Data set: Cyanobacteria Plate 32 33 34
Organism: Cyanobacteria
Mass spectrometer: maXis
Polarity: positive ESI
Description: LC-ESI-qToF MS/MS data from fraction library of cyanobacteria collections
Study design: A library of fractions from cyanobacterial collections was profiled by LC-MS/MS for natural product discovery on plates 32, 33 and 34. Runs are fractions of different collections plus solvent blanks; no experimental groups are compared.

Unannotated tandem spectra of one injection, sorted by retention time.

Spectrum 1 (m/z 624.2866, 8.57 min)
393.9720,9.9|455.9903,5.7|475.9936,4.8|477.2315,4.8|477.9869,8.6|515.2407,5.1|531.2402,9.0|536.2416,6.3|540.0040,8.7|549.2493,8.0|550.2579,5.0|559.2280,7.1|622.0291,100.0|624.2833,7.4

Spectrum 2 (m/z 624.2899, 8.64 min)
476.2215,12.8|477.2265,17.0|485.2332,15.6|515.2423,14.2|531.2386,36.8|532.2411,14.3|549.2487,15.8|550.2565,23.7|551.2626,29.3|559.2337,31.8|560.2372,12.4|605.2758,18.5|622.0290,21.8|624.2895,100.0

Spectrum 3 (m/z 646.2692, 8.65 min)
484.2563,20.9|511.2463,29.3|522.1991,19.0|537.2291,100.0|538.2238,34.9|554.2213,13.6|555.2313,19.8|556.2360,33.6|581.2124,19.0|602.2831,13.6|644.0034,33.2|644.4217,51.1|646.2700,99.5

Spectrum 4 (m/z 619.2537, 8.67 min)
393.9731,34.0|415.9723,38.5|485.2342,40.9|500.2223,51.1|501.2303,55.9|527.2058,33.0|531.2379,73.9|540.0061,53.8|545.2161,48.9|546.2210,33.6|550.2546,45.9|559.2385,70.1|617.2416,42.4|619.2521,100.0

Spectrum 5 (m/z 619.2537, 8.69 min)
393.9672,62.8|455.9857,28.8|475.9945,35.5|477.9885,41.9|485.2274,34.7|500.2202,79.6|501.2257,39.4|531.2403,49.4|540.0046,96.0|545.2172,41.3|550.2515,30.2|558.0162,45.6|559.2291,32.6|619.2539,100.0

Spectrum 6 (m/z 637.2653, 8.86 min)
465.2279,10.3|477.2294,12.4|480.2567,8.1|491.2104,23.8|492.2125,8.7|501.2286,11.7|502.2314,14.2|519.2366,29.7|520.2374,12.6|536.2399,27.2|537.2505,18.8|565.2451,26.4|566.2457,12.1|637.2654,100.0

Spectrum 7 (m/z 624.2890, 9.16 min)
393.9691,10.0|413.9736,6.0|435.2204,6.3|455.9854,7.3|463.2144,6.2|475.9960,5.1|477.2270,16.8|478.2325,7.1|521.2471,5.9|540.0044,15.4|550.2567,47.5|551.2585,25.8|622.0285,100.0|624.2880,32.5

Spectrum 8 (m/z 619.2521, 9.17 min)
331.9543,40.9|393.9714,14.8|413.9774,17.6|435.2140,12.8|455.9872,16.4|463.2179,25.5|475.9899,23.6|477.2246,18.1|477.9839,24.6|540.0044,35.1|550.2567,100.0|558.0161,14.2|595.2570,12.5|619.2552,17.5

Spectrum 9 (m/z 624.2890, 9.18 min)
331.9532,6.2|435.2132,9.7|450.2358,8.1|463.2125,18.9|477.2265,21.4|477.9926,7.6|478.2332,14.6|535.2335,9.3|540.0059,11.5|550.2574,100.0|551.2605,33.3|558.0153,5.1|622.0279,64.0|624.2888,67.0

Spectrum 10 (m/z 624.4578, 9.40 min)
270.9799,5.9|331.9516,5.4|351.9565,10.9|373.9665,5.5|391.9724,7.5|393.9753,5.7|413.9688,8.2|477.9859,7.2|478.9789,8.1|540.0042,20.3|558.0124,7.1|604.4359,14.3|622.0290,100.0|622.4407,6.9

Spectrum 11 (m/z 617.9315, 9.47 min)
415.9695,43.7|477.9873,39.4|540.0065,100.0|558.0181,98.3|582.4543,37.7

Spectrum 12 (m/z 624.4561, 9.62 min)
331.9534,4.3|333.9469,5.0|352.0175,3.6|393.9714,7.6|455.9840,6.5|457.9716,4.0|475.9939,5.2|477.9899,6.9|540.0093,11.0|558.0193,6.1|604.4312,6.5|605.4365,4.7|622.0296,100.0|622.4406,4.6

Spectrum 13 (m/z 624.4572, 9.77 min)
245.9374,5.4|290.0107,4.9|291.9396,6.8|393.9719,7.2|455.9878,7.1|475.9929,7.2|477.9921,6.8|524.4793,5.3|540.0074,14.7|541.0075,7.7|558.0206,9.7|604.4341,10.1|607.4517,4.8|622.0295,100.0

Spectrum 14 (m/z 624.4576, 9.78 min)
269.9395,5.4|289.9477,5.0|351.9547,5.9|393.9677,8.3|411.9856,6.0|415.9666,6.7|455.9832,7.2|475.9937,6.3|477.9838,6.7|540.0063,14.6|558.0122,5.4|604.4310,7.7|606.4505,7.0|622.0277,100.0

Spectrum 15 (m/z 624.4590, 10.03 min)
229.9199,5.8|250.1226,5.7|289.9492,5.9|290.9248,6.2|291.9391,5.7|351.9577,6.0|393.9705,13.5|413.9759,7.6|455.9898,5.8|477.9895,11.9|540.0085,13.6|558.0211,6.4|604.4368,10.0|622.0279,100.0

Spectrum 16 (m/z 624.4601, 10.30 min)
125.9906,6.8|254.0988,7.3|269.9375,6.8|270.9775,6.5|274.9390,10.9|291.9365,7.3|351.9608,7.5|393.9741,11.2|455.9817,8.1|477.9865,14.8|540.0060,11.3|558.0172,15.1|606.4442,10.6|622.0272,100.0

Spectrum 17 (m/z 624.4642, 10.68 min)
245.9361,8.2|285.9476,8.0|290.9236,7.8|309.9535,8.3|395.9678,10.1|475.9983,8.6|477.9844,13.2|540.0068,24.5|604.4232,8.3|606.4506,14.5|608.4493,9.5|621.4269,24.0|622.0294,100.0|622.4389,21.2

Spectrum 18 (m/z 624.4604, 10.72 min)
246.9140,8.2|247.9364,7.3|287.9471,7.2|331.9567,8.2|333.9497,9.2|413.9753,19.1|455.9911,11.0|477.9961,9.8|540.0057,11.8|606.4551,10.3|607.4623,9.1|621.4331,33.2|622.0289,100.0|622.4377,31.3

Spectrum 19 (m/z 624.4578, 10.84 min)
309.9496,6.3|311.9482,6.9|413.9739,9.2|455.9823,8.0|475.9875,7.8|477.9910,8.7|496.2958,7.2|540.0004,9.7|558.0239,6.7|606.4491,15.0|608.4407,6.2|621.4330,75.2|622.0283,100.0|622.4376,64.1
